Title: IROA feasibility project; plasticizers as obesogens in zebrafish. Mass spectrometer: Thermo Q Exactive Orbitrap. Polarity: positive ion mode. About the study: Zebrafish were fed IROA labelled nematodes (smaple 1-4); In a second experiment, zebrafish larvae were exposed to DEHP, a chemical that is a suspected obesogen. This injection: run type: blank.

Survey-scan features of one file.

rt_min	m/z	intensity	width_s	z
16.83	226.180	2.3e4	3	-
16.83	80.948	1.3e5	65	-
16.83	228.195	3.3e4	7	-
16.83	101.065	1.8e4	1	-
16.84	89.506	2.6e4	11	-
16.84	759.220	1.6e4	17	-
16.84	199.179	2.6e4	74	-
16.84	330.204	8.5e4	56	-
16.84	196.864	3.8e4	27	-
16.84	476.378	1.6e4	17	-
16.85	102.535	3.4e4	7	-
16.86	84.058	4.3e4	12	-
16.86	109.022	2.6e4	21	-
16.87	122.547	1.2e5	21	-
16.87	87.055	6.9e4	56	-
16.87	130.097	5.9e4	47	-
16.87	115.086	3.9e4	31	-
16.87	705.583	3.4e4	21	-
16.87	165.925	2.9e4	29	-
16.87	444.381	1.9e4	21	-
16.87	166.116	2.4e4	28	-
16.88	104.107	8.8e4	25	-
16.88	109.124	3.4e4	23	-
16.88	150.127	2.6e4	22	-
16.88	223.884	2.0e4	20	-
16.89	83.056	2.8e4	6	-
16.89	144.113	2.7e4	23	-
16.89	94.045	2.6e4	26	-
16.89	123.055	1.6e4	4	-
16.90	94.065	8.8e4	25	-
16.90	700.591	4.1e4	20	-
16.90	139.097	3.4e4	16	-
16.90	312.193	2.2e4	19	-
16.90	331.206	1.9e4	20	-
16.90	99.092	1.6e4	16	-
16.90	72.081	8.1e4	20	-
16.90	167.100	7.7e4	124	-
16.90	295.226	3.1e4	44	-
16.90	147.053	2.2e4	19	-
16.90	135.091	1.9e4	7	-
16.90	352.897	1.8e4	21	-
16.90	116.107	1.8e4	21	-
16.90	159.091	1.7e4	10	-
16.91	122.096	4.0e4	17	-
16.91	81.520	3.8e4	5	-
16.91	89.506	2.8e4	6	-
16.91	102.066	2.5e4	17	-
16.91	101.099	2.5e4	9	-
16.91	177.113	6.5e4	57	-
16.91	141.102	4.8e4	27	-
16.91	288.192	2.1e4	17	-
16.92	230.140	8.3e4	74	-
16.92	158.964	4.7e4	30	-
16.92	130.061	4.5e4	75	-
16.92	702.210	3.2e4	4	-
16.92	432.238	1.9e4	7	-
16.92	102.127	2.8e4	25	-
16.93	111.066	1.1e5	18	-
16.93	699.594	9.2e4	23	-
16.93	206.893	4.1e4	25	-
16.93	160.087	2.9e4	16	-
16.93	101.097	2.7e4	23	-
16.93	147.091	2.6e4	12	-
16.93	158.096	2.3e4	21	-
16.93	158.071	2.0e4	15	-
16.93	247.116	2.0e4	26	-
16.93	120.081	1.8e4	12	-
16.93	294.938	1.8e4	14	-
16.93	100.112	3.9e4	44	-
16.93	218.919	3.9e4	25	-
16.93	703.215	2.2e4	4	-
16.93	162.102	2.2e4	17	-
16.93	144.055	1.7e4	17	-
16.94	81.045	8.9e4	6	-
16.94	353.218	6.8e4	27	1
16.94	117.102	2.2e4	27	-
16.94	195.122	1.9e4	23	-
16.94	415.211	2.1e4	24	-
16.94	437.193	2.0e4	20	-
16.95	182.985	3.6e4	22	-
16.95	207.123	3.3e4	30	-
16.95	142.098	3.0e4	28	-
16.96	566.425	2.1e4	32	-
16.96	71.060	6.6e4	80	-
16.96	102.535	2.8e4	7	-
16.96	340.347	1.9e4	5	-
16.96	90.526	6.2e4	4	-
16.96	132.531	1.8e4	17	-
16.96	284.909	1.7e4	20	-
16.97	80.948	1.2e5	7	-
16.97	74.096	1.1e5	25	1
16.97	198.861	4.3e4	23	-
16.97	108.081	7.4e4	19	-
16.97	721.573	6.5e4	23	1
16.97	519.138	1.9e4	27	-
16.97	128.107	1.6e4	28	-
16.97	103.075	1.6e4	22	-
16.98	82.945	5.1e4	29	-
16.98	289.177	4.8e4	26	-
16.98	84.044	4.7e4	45	-
16.98	172.152	3.7e4	73	-
16.98	115.573	2.5e4	32	-
16.98	103.955	2.3e4	23	-
16.98	217.105	1.9e4	31	-
16.98	850.252	3.4e4	15	1
16.98	208.890	2.8e4	24	-
16.98	249.184	2.2e4	3	-
16.99	107.967	8.4e4	122	-
16.99	110.522	3.0e4	22	-
16.99	102.068	2.7e4	3	-
16.99	356.279	1.8e4	3	-
16.99	206.140	6.5e4	25	-
16.99	998.282	5.8e4	17	-
16.99	133.076	4.5e4	21	-
16.99	81.520	4.3e4	2	-
16.99	256.298	3.5e4	3	-
16.99	100.076	3.4e4	33	-
16.99	213.110	2.3e4	59	-
16.99	145.076	2.1e4	17	-
17.00	179.063	1.9e4	18	-
17.00	110.060	1.7e4	19	-
17.00	137.107	3.5e4	19	-
17.00	102.091	2.8e4	29	-
17.00	610.183	2.4e4	3	-
17.00	167.118	2.0e4	24	-
17.00	611.181	1.6e4	3	-
17.02	147.067	1.3e5	6	-
17.02	114.068	1.2e5	2	-
17.02	111.092	1.0e5	3	-
17.02	112.087	5.7e4	2	-
17.02	193.103	5.3e4	3	-
17.02	82.065	2.5e4	3	-
17.02	137.071	2.2e4	3	-
17.02	213.100	1.9e4	3	-
17.02	169.084	7.9e4	1	-
17.02	164.081	4.7e4	2	-
17.02	164.106	4.0e4	2	-
17.02	114.078	3.4e4	2	-
17.02	212.092	2.8e4	2	-
17.02	205.108	2.7e4	2	-
17.02	75.055	2.5e4	2	-
17.02	90.055	2.5e4	6	-
17.02	139.106	1.6e4	2	-
17.02	150.102	8.0e4	3	-
17.02	127.086	6.5e4	2	-
17.02	76.039	5.4e4	2	-
17.02	187.098	5.3e4	4	-
17.02	103.050	3.7e4	31	-
17.02	119.081	3.6e4	3	-
17.02	131.060	2.8e4	3	-
17.02	156.076	2.6e4	4	-
17.02	139.086	2.5e4	14	-
17.03	119.060	9.1e4	21	-
17.03	139.074	7.3e4	3	-
17.03	116.037	5.7e4	2	-
17.03	91.042	3.8e4	1	-
17.03	101.043	3.4e4	21	-
17.03	129.066	3.3e4	37	-
17.03	127.050	2.6e4	2	-
17.03	201.100	1.8e4	1	-
17.03	100.052	1.0e5	4	-
17.03	146.071	9.7e4	4	-
17.03	188.092	5.7e4	3	-
17.03	214.109	5.2e4	2	-
17.03	233.126	5.1e4	2	-
17.03	86.060	3.7e4	2	-
17.03	127.074	3.1e4	2	-
17.03	145.051	2.8e4	2	-
17.03	206.079	2.6e4	5	-
17.03	164.094	2.0e4	3	-
17.03	135.066	1.1e5	7	-
17.03	137.094	6.3e4	5	-
17.03	85.076	6.3e4	3	-
17.03	171.066	3.1e4	2	-
17.04	160.061	1.8e4	4	-
17.04	174.152	5.6e4	2	-
17.04	154.061	3.7e4	3	-
17.04	101.059	3.6e4	4	-
17.04	149.131	3.3e4	1	-
17.04	179.157	2.8e4	1	-
17.04	183.063	7.2e4	4	-
17.04	94.040	5.2e4	4	-
17.04	190.084	3.7e4	4	-
17.05	137.058	6.3e4	5	-
17.05	72.068	4.9e4	3	-
17.05	112.050	1.1e5	4	-
17.05	139.062	3.5e4	1	-
17.05	207.119	7.8e4	4	-
17.05	152.077	7.1e4	3	-
17.05	141.066	5.2e4	3	-
17.05	117.032	4.7e4	2	-
17.05	127.082	4.5e4	3	-
17.06	173.082	1.3e5	7	-
17.06	122.067	8.5e4	7	-
17.06	123.113	3.4e4	1	-
17.06	120.067	1.3e5	5	-
17.07	97.059	4.5e4	4	-
17.07	115.050	1.4e5	5	-
17.07	198.107	8.0e4	4	-
17.07	194.116	8.0e4	6	-
17.07	127.063	4.4e4	1	-
17.07	178.112	3.5e4	1	-
17.07	225.098	9.7e4	5	-
17.07	121.075	9.2e4	7	-
17.07	85.053	7.7e4	4	-
17.07	122.084	7.1e4	5	-
17.07	116.070	2.0e4	3	-
17.08	248.113	1.0e5	3	-
17.08	123.115	4.8e4	1	-
17.08	140.088	1.9e4	2	-
17.08	180.089	1.3e5	7	-
17.08	176.166	5.4e4	1	-
17.08	221.122	5.0e4	3	-
17.08	216.122	1.9e4	2	-
17.08	196.119	1.7e4	1	-
17.08	94.076	2.0e4	2	-
17.09	164.101	8.9e4	7	-
17.09	161.134	5.5e4	2	-
17.09	135.119	4.7e4	2	-
17.09	110.075	1.2e5	5	-
17.09	95.024	5.7e4	2	-
17.10	181.098	6.0e4	2	-
17.10	191.112	5.8e4	4	-
17.10	174.152	4.9e4	2	-
17.10	204.115	4.2e4	1	-
17.10	107.090	6.8e4	3	-
17.10	179.155	4.2e4	4	-
17.10	167.150	3.2e4	2	-
17.10	84.076	1.9e4	2	-
17.11	81.026	1.3e5	1	-
17.11	125.034	8.3e4	6	-
17.11	176.046	4.2e4	1	-
17.11	83.080	1.9e4	4	-
17.11	113.060	4.0e4	2	-
17.12	244.138	8.7e4	6	-
17.12	133.104	5.1e4	3	-
17.12	108.037	1.4e5	2	-
17.12	107.054	6.8e4	2	-
17.12	133.021	4.0e4	1	-
17.12	179.027	3.9e4	2	-
17.12	174.027	2.0e4	1	-
17.12	99.044	5.0e4	2	-
17.12	178.113	3.5e4	3	-
17.12	120.020	2.3e4	3	-
17.13	163.082	3.6e4	1	-
17.13	166.108	1.2e5	8	-
17.14	207.087	1.2e5	7	-
17.14	98.051	2.1e4	2	-
17.14	126.071	1.9e4	2	-
17.14	172.152	1.7e4	2	-
17.15	213.159	2.0e4	7	-
17.16	124.027	2.8e4	3	-
17.17	107.091	2.0e4	1	-
17.17	96.058	1.7e4	1	-
17.17	123.117	5.3e4	1	-
17.17	116.070	1.6e4	2	-
17.18	95.050	1.4e5	6	-
17.18	175.098	1.4e5	5	-
17.18	109.065	6.3e4	1	-
17.18	176.041	3.8e4	1	-
17.19	160.074	3.1e4	3	-
17.19	121.053	9.7e4	10	-
17.19	133.059	9.5e4	2	-
17.19	137.086	8.8e4	13	-
17.20	83.056	1.0e5	6	-
17.20	153.077	3.6e4	5	-
17.20	93.032	3.3e4	7	-
17.20	161.030	1.4e5	4	-
17.20	149.035	1.1e5	4	-
17.20	107.032	2.6e4	2	-
17.21	94.029	7.7e4	3	-
17.21	81.027	4.5e4	3	-
17.21	81.065	3.8e4	2	-
17.21	161.025	1.1e5	3	-
17.21	146.059	2.1e4	2	-
17.22	94.078	6.8e4	2	-
17.22	134.915	3.2e4	2	-
17.22	160.869	2.6e4	1	-
17.22	85.061	2.0e4	2	-
17.22	85.052	3.6e4	3	-
17.22	120.022	3.5e4	3	-
17.22	135.245	2.3e4	2	-
17.25	149.098	2.3e4	2	-
17.26	81.064	2.1e4	1	-
17.27	70.029	3.5e4	2	-
17.27	96.055	2.0e4	2	-
17.28	161.025	6.9e4	2	-
17.29	94.029	6.8e4	3	-
17.29	120.048	4.9e4	2	-
17.29	136.040	1.7e4	2	-
17.29	149.130	5.9e4	5	-
17.29	94.077	5.9e4	1	-
17.29	85.035	5.8e4	3	-
17.29	137.079	2.5e4	7	-
17.29	177.089	2.3e4	7	-
17.30	113.060	1.7e4	5	-
17.30	85.061	5.7e4	6	-
17.30	118.052	5.5e4	13	-
17.30	123.045	3.6e4	4	-
17.30	72.040	2.9e4	3	-
17.30	126.042	2.5e4	7	-
17.31	149.032	4.8e4	2	-
17.31	85.019	5.5e4	3	-
17.31	92.032	2.0e4	8	-
17.31	81.026	1.7e4	6	-
17.32	124.051	2.4e4	9	-
17.32	127.083	1.6e4	5	-
17.32	135.122	1.2e5	4	-
17.34	86.036	7.6e4	6	-
17.34	85.019	6.2e4	3	-
17.34	94.029	4.8e4	2	-
17.34	120.048	3.8e4	4	-
17.34	120.022	3.4e4	6	-
17.35	135.119	9.1e4	5	-
17.35	161.139	2.2e4	2	-
17.37	80.033	4.4e4	4	-
17.38	85.020	4.5e4	2	-
17.44	135.036	5.0e4	3	-
17.44	80.032	3.7e4	2	-
